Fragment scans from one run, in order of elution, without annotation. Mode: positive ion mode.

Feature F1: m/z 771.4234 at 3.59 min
160.126;96
183.985;99
185.166;140
187.069;103
216.098;263
228.134;123
229.156;538
230.158;255
277.118;123
315.165;218
331.126;108
332.121;100
359.155;137
399.227;190
414.191;93
414.231;149
415.216;105
416.210;114
430.190;383
431.195;102
444.253;93
454.243;118
472.233;117
478.240;95
506.215;105
512.811;98
515.278;200
516.277;126
525.274;163
526.245;107
543.279;999
544.283;100
585.326;98
640.336;134
641.322;107
771.425;309

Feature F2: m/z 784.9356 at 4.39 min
115.098;88
126.023;155
189.065;69
218.122;68
227.066;66
263.137;69
293.107;65
312.190;70
336.108;70
356.229;72
373.278;68
385.243;70
457.213;83
462.264;148
464.276;106
480.279;999
481.070;85
481.282;311
482.299;127
498.286;166
499.284;170
500.301;81
503.286;83
514.280;112
516.298;203
518.671;67
529.790;66
536.259;99
538.081;76
538.279;735
539.282;172
540.277;70
669.422;66
699.758;93
744.344;66
770.477;67

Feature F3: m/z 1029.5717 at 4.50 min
177.958;73
208.062;81
243.129;63
245.117;64
264.143;69
286.239;71
335.164;89
337.085;69
337.253;63
385.438;62
421.717;63
460.254;188
461.259;108
467.425;72
478.259;297
479.271;82
480.277;292
481.269;165
496.271;973
497.277;440
498.277;262
499.286;94
514.282;999
515.288;331
515.688;85
516.283;171
536.263;150
538.273;75
556.275;99
737.331;66
770.338;72
774.847;83
1011.575;72
1012.558;64
1027.552;120
1029.563;95

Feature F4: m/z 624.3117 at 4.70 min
141.067;143
147.077;136
169.095;147
185.161;272
193.154;163
199.072;163
213.171;172
215.141;134
233.165;242
243.139;150
247.110;999
247.151;188
248.113;179
254.115;154
267.101;159
295.149;202
305.323;163
339.260;138
358.160;136
360.130;140
360.230;170
438.229;140
444.244;138
467.219;143
482.938;147
487.759;147
490.740;143
499.107;138
524.186;161
547.985;168
552.919;154
573.791;140
591.796;159
603.317;140
608.347;140
622.021;283

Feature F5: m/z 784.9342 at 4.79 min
286.255;50
305.045;51
329.929;48
337.252;93
412.360;47
420.228;58
451.261;48
462.267;977
462.368;59
463.269;382
464.265;71
465.208;55
466.385;51
480.276;481
481.282;162
482.284;101
498.287;497
498.387;53
498.404;71
499.292;167
500.286;68
500.317;65
502.254;48
516.296;258
516.346;48
517.296;121
518.298;64
520.276;92
521.280;59
522.270;49
537.241;52
538.278;999
539.283;320
540.284;178
541.284;89
590.809;48

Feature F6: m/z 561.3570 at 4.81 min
93.049;533
120.080;999
129.104;440
133.108;457
170.092;440
199.145;677
210.094;550
211.157;652
213.163;550
215.143;516
223.159;440
231.152;576
253.124;466
254.153;466
273.112;440
299.168;525
316.140;491
319.247;584
337.254;440
381.188;440
414.248;466
456.267;618
464.259;779
465.957;440
469.185;457
516.180;440
516.266;500
525.256;466
536.244;457
538.026;525
546.524;652
554.242;567
558.255;677
558.345;516
559.031;457
559.245;830

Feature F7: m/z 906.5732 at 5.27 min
126.029;92
175.124;52
185.141;63
213.170;62
215.181;52
294.139;70
308.317;67
326.246;63
355.235;75
358.653;66
368.198;52
378.828;63
411.747;58
424.669;54
425.161;54
430.263;63
448.736;66
460.369;56
463.997;65
464.214;53
464.281;999
465.285;340
466.286;93
482.293;604
483.292;140
498.297;55
500.304;499
501.310;264
501.359;75
502.307;60
503.310;74
504.415;55
551.344;54
576.823;70
715.244;57
822.423;95

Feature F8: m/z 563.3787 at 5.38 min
86.097;144
93.055;121
120.077;135
121.044;137
127.046;140
136.078;114
140.013;144
147.115;128
156.174;135
157.102;123
172.125;147
201.088;130
206.157;112
219.077;133
243.291;112
267.062;165
282.859;126
297.925;182
327.199;135
331.183;163
341.237;123
350.140;144
359.162;144
377.426;133
398.235;116
411.155;147
429.291;168
431.265;121
444.163;123
466.249;147
483.270;123
485.016;165
495.216;109
496.877;123
524.333;112
563.379;999

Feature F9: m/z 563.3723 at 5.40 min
95.087;179
97.985;135
120.086;140
130.902;170
140.061;126
147.012;124
147.120;115
148.004;133
154.935;158
178.004;152
184.167;142
187.113;156
197.131;177
205.202;138
213.160;124
230.144;117
233.039;122
239.157;117
243.130;117
255.137;131
256.192;113
277.145;195
281.234;138
291.113;135
336.163;113
398.370;149
413.351;133
418.292;135
418.516;129
461.036;131
481.359;119
507.958;124
516.759;133
529.311;131
560.282;140
563.379;999

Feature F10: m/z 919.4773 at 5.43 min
113.068;670
147.077;865
150.059;670
213.154;621
214.159;999
219.135;597
221.153;987
228.131;889
229.123;901
264.146;658
324.182;585
342.215;573
371.176;585
413.273;646
417.186;743
430.342;707
436.201;889
447.314;573
452.209;719
459.308;609
533.007;670
533.218;731
542.813;792
575.292;682
624.396;670
671.641;682
674.173;658
693.258;719
702.448;804
724.991;670
779.358;767
809.455;585
828.758;621
829.119;597
904.050;646
910.397;585

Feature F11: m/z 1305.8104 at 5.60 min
187.111;41
259.018;31
426.320;40
431.278;43
432.277;30
453.289;47
453.858;32
484.335;53
489.068;31
489.235;260
490.240;139
491.235;229
492.238;37
536.330;31
563.273;30
813.185;30
818.589;30
825.744;32
839.563;324
840.566;260
841.571;66
841.642;31
842.569;58
861.540;56
862.366;31
862.545;34
896.831;36
897.385;31
897.523;999
897.663;31
898.527;476
899.163;38
899.521;451
900.519;189
901.516;39
1302.678;36

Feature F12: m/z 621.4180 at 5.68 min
110.076;149
111.010;142
120.001;142
133.098;130
139.931;128
159.094;159
161.126;123
165.099;175
211.106;149
213.060;121
228.133;137
230.207;125
266.220;118
267.110;170
267.139;192
269.161;135
279.156;123
290.034;121
303.128;125
326.239;154
328.962;144
367.310;123
377.232;142
391.180;123
401.788;140
413.175;121
415.202;168
425.858;128
489.270;140
493.973;121
506.541;130
512.325;116
531.300;121
540.055;206
544.963;118
621.415;999

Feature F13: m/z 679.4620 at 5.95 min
83.907;83
87.059;88
98.975;100
134.999;90
159.099;104
205.122;74
278.994;81
280.160;78
292.134;117
300.879;100
313.097;90
349.125;79
355.715;102
373.197;85
424.272;86
427.102;140
449.140;86
484.866;93
493.165;145
495.047;76
502.755;117
502.974;79
505.067;78
526.300;81
530.238;97
544.319;97
567.219;85
575.015;95
579.337;78
586.238;98
603.234;128
619.101;76
637.357;76
642.103;97
677.317;110
679.455;999

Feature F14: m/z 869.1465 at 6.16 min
106.046;82
129.113;73
136.076;81
196.862;73
203.103;436
204.101;219
216.879;112
217.136;95
255.959;76
316.115;88
332.144;231
333.144;74
372.333;74
386.274;95
393.823;99
441.226;74
445.227;79
452.159;101
453.167;999
453.239;130
454.170;403
455.168;183
461.146;81
558.824;123
578.959;81
585.266;76
591.312;78
615.348;87
637.818;85
658.762;81
666.047;79
709.896;74
727.063;74
745.961;118
809.392;74
840.277;74

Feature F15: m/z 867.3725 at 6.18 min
120.077;44
160.104;33
185.133;36
196.938;39
202.093;32
203.101;108
205.111;40
206.111;41
217.081;42
286.855;43
293.315;36
314.943;34
334.136;34
340.668;48
357.359;39
368.233;37
437.197;106
438.196;35
451.769;42
453.170;999
453.248;39
454.173;275
454.234;41
455.172;200
455.245;37
456.174;67
485.291;38
511.054;32
526.926;32
533.338;40
575.121;35
608.377;34
652.995;34
665.997;32
696.398;39
806.021;36

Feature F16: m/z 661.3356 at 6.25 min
102.059;154
104.109;127
125.097;127
126.097;136
135.080;999
147.115;159
184.072;152
191.109;124
200.108;124
209.118;766
210.160;124
218.131;134
265.042;127
285.966;136
325.177;138
325.220;147
327.184;147
337.231;136
341.288;124
358.137;136
358.273;138
359.210;129
379.672;157
393.027;129
437.207;221
471.172;140
493.257;424
494.266;207
499.298;143
505.246;364
506.232;152
549.009;140
564.311;152
566.325;129
581.286;131
617.169;131

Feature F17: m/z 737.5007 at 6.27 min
86.093;96
99.080;99
120.081;140
147.074;81
147.113;84
235.186;89
249.176;81
257.038;84
258.139;75
307.006;84
316.154;81
319.299;86
330.085;73
336.009;73
362.155;110
368.179;84
370.188;112
378.233;96
382.225;79
474.184;78
476.732;76
477.431;96
510.734;96
512.829;81
524.232;81
549.372;87
562.047;79
586.281;137
605.291;81
619.151;84
625.299;101
642.269;76
695.159;78
699.153;82
735.648;137
737.502;999

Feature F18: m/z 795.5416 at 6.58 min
104.108;393
105.113;112
133.082;110
140.070;119
184.073;172
189.122;108
199.030;93
342.758;93
387.286;88
413.924;90
455.197;108
459.253;93
467.545;108
477.197;102
478.300;112
479.392;112
483.245;300
497.195;150
502.325;134
503.228;90
503.333;93
507.231;181
520.340;375
521.209;97
521.354;174
522.199;90
522.354;90
528.523;130
542.266;108
542.318;322
544.340;113
566.328;101
568.323;146
733.369;91
793.343;88
795.543;999

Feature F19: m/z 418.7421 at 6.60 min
94.074;258
95.083;216
104.109;190
158.037;243
167.038;330
178.048;251
181.069;190
184.072;524
185.074;194
205.128;198
210.971;235
221.121;239
240.098;999
250.112;498
252.138;220
271.242;247
271.996;277
280.149;490
280.257;201
281.146;422
285.147;205
289.156;308
296.052;209
304.153;254
314.072;224
319.193;471
337.203;452
338.093;323
339.212;216
353.282;205
355.208;239
367.200;239
377.244;296
399.476;239
400.669;209
416.347;251

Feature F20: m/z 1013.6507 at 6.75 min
95.085;151
184.074;256
229.054;155
245.226;128
247.062;109
334.128;136
337.273;999
338.277;216
362.780;134
363.287;195
435.296;147
436.375;155
445.416;115
454.289;197
455.215;132
455.292;118
460.246;122
473.266;243
476.276;107
484.274;109
489.183;107
491.271;180
492.286;201
496.336;264
506.256;134
507.362;107
508.335;130
509.290;109
516.293;132
518.325;252
520.342;151
540.278;120
541.013;124
546.355;214
592.338;139
762.986;109

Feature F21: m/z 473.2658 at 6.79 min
99.045;65
120.967;160
145.997;92
185.019;106
195.007;94
233.892;84
247.169;81
268.183;56
304.157;56
308.956;56
311.253;81
312.836;84
313.275;128
326.950;73
353.269;134
364.974;84
366.073;97
367.348;62
368.351;56
369.141;78
392.298;64
411.319;89
415.221;254
426.203;81
429.904;58
431.711;83
433.234;999
433.306;181
433.414;76
434.239;139
434.288;56
434.765;72
450.204;70
457.222;61
468.229;62
473.262;83

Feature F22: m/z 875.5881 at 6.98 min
104.109;51
123.119;46
133.084;41
155.003;55
155.021;60
198.049;43
225.807;46
256.045;56
266.282;39
267.285;42
268.284;54
284.294;224
299.278;51
338.363;41
339.282;38
371.225;54
390.760;49
420.284;180
421.292;51
433.026;44
437.808;42
438.297;999
438.407;39
439.299;305
440.298;126
441.940;41
480.372;58
522.355;144
523.361;58
544.333;62
544.420;38
545.335;134
560.323;38
617.282;42
630.964;41
853.053;39

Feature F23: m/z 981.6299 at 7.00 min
104.108;343
184.078;113
206.868;90
295.166;86
342.857;82
365.301;123
390.760;76
429.225;84
431.043;88
458.235;76
480.348;127
481.338;103
482.366;92
485.263;158
494.433;74
495.162;84
496.342;759
497.344;201
498.348;132
499.707;78
502.295;78
503.277;121
503.326;88
516.347;115
518.331;93
522.352;345
523.363;146
523.444;80
544.335;999
544.463;84
545.337;315
546.346;230
547.341;140
561.299;109
592.332;78
635.907;103

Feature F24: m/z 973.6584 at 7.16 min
104.109;78
184.069;94
251.132;65
279.130;78
297.003;74
341.204;78
365.226;78
367.177;74
433.676;87
438.475;78
444.204;79
460.327;74
464.301;68
478.275;82
506.360;120
507.245;88
507.362;82
508.368;189
508.464;71
510.357;999
511.359;459
512.362;65
513.375;89
518.321;180
518.817;72
530.363;76
531.363;84
532.342;137
533.354;112
544.343;95
548.368;75
570.354;199
634.240;65
646.291;101
885.180;74
894.079;68

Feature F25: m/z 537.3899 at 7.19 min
86.094;132
106.053;139
110.070;111
136.998;109
146.990;156
151.152;125
175.977;123
184.074;999
185.075;123
201.170;116
207.065;111
233.024;139
242.284;213
243.278;109
244.296;113
270.278;144
271.164;130
279.266;130
280.260;151
309.243;111
327.188;113
339.286;128
340.297;123
342.659;116
343.178;128
353.312;194
362.178;146
409.182;116
437.127;182
443.254;158
443.722;123
463.249;144
483.764;111
489.121;163
502.265;161
537.396;640

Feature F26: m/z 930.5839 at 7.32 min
182.994;35
216.063;38
243.728;40
247.104;41
287.137;36
302.889;39
340.821;53
341.155;36
341.188;58
341.236;36
341.304;999
342.306;354
342.373;43
342.971;44
343.060;40
343.315;65
384.136;42
416.342;47
449.330;44
454.205;46
463.287;42
464.313;47
482.323;372
483.324;134
487.096;43
487.276;39
504.301;37
511.277;35
527.316;71
540.227;42
604.293;38
720.362;35
722.551;35
723.214;42
748.427;43
813.452;40

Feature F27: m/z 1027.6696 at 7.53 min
104.105;431
184.076;101
229.101;52
367.321;55
413.160;51
450.827;75
478.105;56
487.274;157
487.306;120
488.284;59
496.348;54
506.351;52
509.225;53
524.313;73
524.374;999
524.471;72
525.170;59
525.371;258
525.470;90
526.380;103
529.245;61
541.271;69
545.911;72
546.282;54
546.351;966
546.413;126
546.442;143
547.119;65
547.356;221
547.458;68
548.350;148
550.598;77
553.297;55
616.172;53
651.242;61
836.512;62

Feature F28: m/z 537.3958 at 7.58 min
97.102;150
104.109;337
110.070;144
123.084;164
125.006;161
140.077;150
170.969;141
181.993;153
184.078;297
184.099;210
197.055;153
203.103;190
209.087;144
219.101;170
240.138;210
251.123;153
263.207;138
279.074;141
301.276;161
324.271;147
331.151;150
341.324;204
355.323;273
367.143;135
368.307;176
369.134;147
410.324;135
422.191;147
422.289;135
437.355;167
477.254;141
478.344;138
492.344;141
503.238;285
535.607;179
537.396;999

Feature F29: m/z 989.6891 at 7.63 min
104.107;44
106.110;33
184.073;25
294.312;25
355.305;27
385.168;28
431.268;28
461.266;26
466.320;122
466.388;33
467.351;26
488.316;44
489.313;28
496.332;29
506.360;55
507.297;24
510.292;40
510.386;29
512.301;24
523.070;24
523.354;31
524.195;27
524.369;999
525.271;32
525.322;26
525.372;320
526.373;55
527.509;25
528.435;24
528.700;25
541.337;32
546.351;36
550.380;65
572.370;24
573.370;24
635.434;25

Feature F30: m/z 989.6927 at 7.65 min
104.106;123
160.013;34
363.290;36
373.254;35
419.002;37
466.327;97
470.770;35
471.961;28
473.310;33
479.288;33
486.153;37
496.335;29
505.348;29
507.388;32
508.418;37
513.302;29
513.851;40
515.236;34
519.948;36
524.371;999
524.434;66
525.375;268
525.493;32
526.247;73
526.276;47
526.382;44
527.375;52
532.355;38
538.392;29
546.353;41
550.380;47
559.792;31
589.259;38
680.649;29
815.005;33
873.553;40

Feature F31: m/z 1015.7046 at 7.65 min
104.106;214
184.070;209
257.153;92
284.150;116
293.208;90
406.299;115
447.259;92
464.216;127
466.324;126
467.330;170
488.314;100
489.318;140
494.225;102
524.379;257
525.370;96
525.406;92
532.368;133
546.358;447
547.268;103
547.359;342
547.849;126
548.290;229
548.368;170
549.292;118
550.389;999
550.500;107
551.386;547
552.401;299
552.502;98
555.038;96
562.339;105
572.365;166
573.382;94
579.322;107
641.428;115
699.042;115

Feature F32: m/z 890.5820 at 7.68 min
102.065;94
142.027;94
198.060;94
205.096;89
233.096;107
239.227;102
294.309;100
297.160;94
313.290;120
315.345;96
326.311;105
337.275;92
379.204;96
387.032;109
396.210;92
412.930;98
448.312;135
465.999;92
466.327;999
466.389;174
467.334;239
468.336;168
469.374;92
473.293;92
478.435;100
505.234;89
510.298;102
532.367;124
532.419;109
537.394;102
546.350;226
548.455;102
572.384;100
608.361;91
620.339;96
724.846;94

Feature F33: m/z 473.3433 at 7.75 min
105.069;140
116.055;114
126.100;121
129.104;93
135.115;140
143.090;100
163.105;154
203.182;126
207.140;130
221.118;126
221.156;107
252.163;172
268.040;98
284.908;68
288.169;93
299.261;116
302.143;72
304.174;63
312.309;135
321.221;109
337.147;88
337.290;91
363.245;54
368.767;163
392.046;147
425.270;156
427.320;84
433.228;77
439.103;112
448.281;70
454.210;95
471.128;137
471.249;151
473.344;999

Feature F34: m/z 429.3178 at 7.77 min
52.966;49
119.084;72
124.119;90
130.068;63
135.122;51
137.093;56
151.150;97
159.117;80
165.090;310
166.094;52
169.025;91
177.023;60
191.109;91
191.184;53
206.049;60
243.111;66
243.133;60
249.880;53
267.263;46
289.125;67
290.753;45
305.716;44
315.299;73
324.326;136
329.201;62
335.070;63
371.176;87
371.222;98
381.127;62
387.259;62
393.208;51
399.108;44
401.315;51
407.174;105
427.329;56
429.318;999

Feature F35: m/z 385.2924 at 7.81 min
96.090;70
105.069;66
121.134;95
124.848;104
131.079;47
135.041;76
136.933;50
148.125;60
167.144;70
207.128;64
211.130;38
229.117;83
234.997;35
239.766;41
249.148;70
267.887;70
275.037;50
284.255;61
290.187;35
296.342;37
303.173;42
304.275;47
312.257;41
313.048;37
322.677;74
324.324;227
324.379;49
324.780;54
325.063;45
325.349;83
325.396;84
327.238;39
331.173;34
348.282;79
381.320;35
385.293;999

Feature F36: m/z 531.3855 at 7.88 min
89.009;236
121.079;90
131.074;112
143.016;100
163.136;88
166.913;125
176.028;149
184.960;122
190.135;118
211.084;88
239.003;85
256.156;85
278.221;87
286.272;103
298.248;85
315.165;101
331.778;116
341.299;300
381.181;103
386.262;79
387.142;79
395.221;94
413.200;83
419.866;105
423.094;101
437.489;116
451.866;87
454.176;122
475.202;81
476.017;87
493.351;101
494.345;87
513.433;100
528.397;101
529.351;83
531.386;999

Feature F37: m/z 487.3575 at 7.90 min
91.056;117
133.105;77
161.098;132
198.139;132
202.124;109
242.290;163
254.952;109
281.233;107
282.063;86
291.696;132
305.215;75
306.233;84
313.227;82
318.909;94
320.324;107
327.195;123
337.238;86
339.296;134
343.218;134
344.228;92
344.327;140
349.232;102
366.172;115
369.129;86
390.316;105
403.148;140
414.348;125
415.255;100
426.215;107
427.217;86
428.241;105
433.216;94
447.300;105
484.454;90
485.194;86
487.360;999

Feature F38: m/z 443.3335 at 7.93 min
93.080;80
98.983;65
112.996;48
121.066;72
123.115;47
124.087;61
136.082;46
136.930;61
138.105;85
149.137;47
150.137;41
159.114;56
161.123;54
163.131;50
171.112;50
183.040;58
183.080;42
187.009;48
220.043;53
228.187;53
251.085;41
266.042;48
305.152;50
309.187;59
319.190;53
327.191;49
330.121;87
333.278;66
354.216;41
377.178;50
382.151;40
399.238;53
423.204;58
435.445;70
441.303;144
443.330;999

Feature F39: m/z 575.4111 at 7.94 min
89.861;101
143.019;105
147.851;88
167.970;97
172.908;90
177.097;116
184.075;209
210.080;142
224.012;90
229.125;97
233.011;155
290.207;95
291.190;97
291.220;105
307.250;86
308.272;134
317.091;108
319.105;90
321.271;121
335.251;88
387.200;103
388.245;108
395.256;110
397.964;103
399.095;112
429.269;95
436.225;99
437.280;112
477.201;86
513.293;88
540.065;101
556.059;114
572.396;118
573.252;114
573.351;114
575.415;999

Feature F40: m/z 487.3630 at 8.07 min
95.085;120
107.970;120
108.007;111
145.104;149
176.989;81
185.101;107
195.112;105
203.100;94
211.098;115
234.045;117
239.145;105
253.140;111
256.262;115
258.174;139
259.246;85
261.192;94
265.171;135
265.207;53
268.268;92
283.264;96
289.044;75
289.220;96
299.867;68
303.967;85
339.282;64
366.268;77
371.249;51
379.220;109
381.297;70
395.320;75
397.200;120
419.158;81
428.394;94
485.295;62
485.361;68
487.360;999

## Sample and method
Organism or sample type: Mus musculus
Acquired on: maXis
Material: duodenum tissue
Method: C18 reverse phase, ESI positive, maXis impact HD
Genotype: specific pathogen free
Extract: methanol-water (7:3)
Title: GF vs. SPF Mouse Duodenum
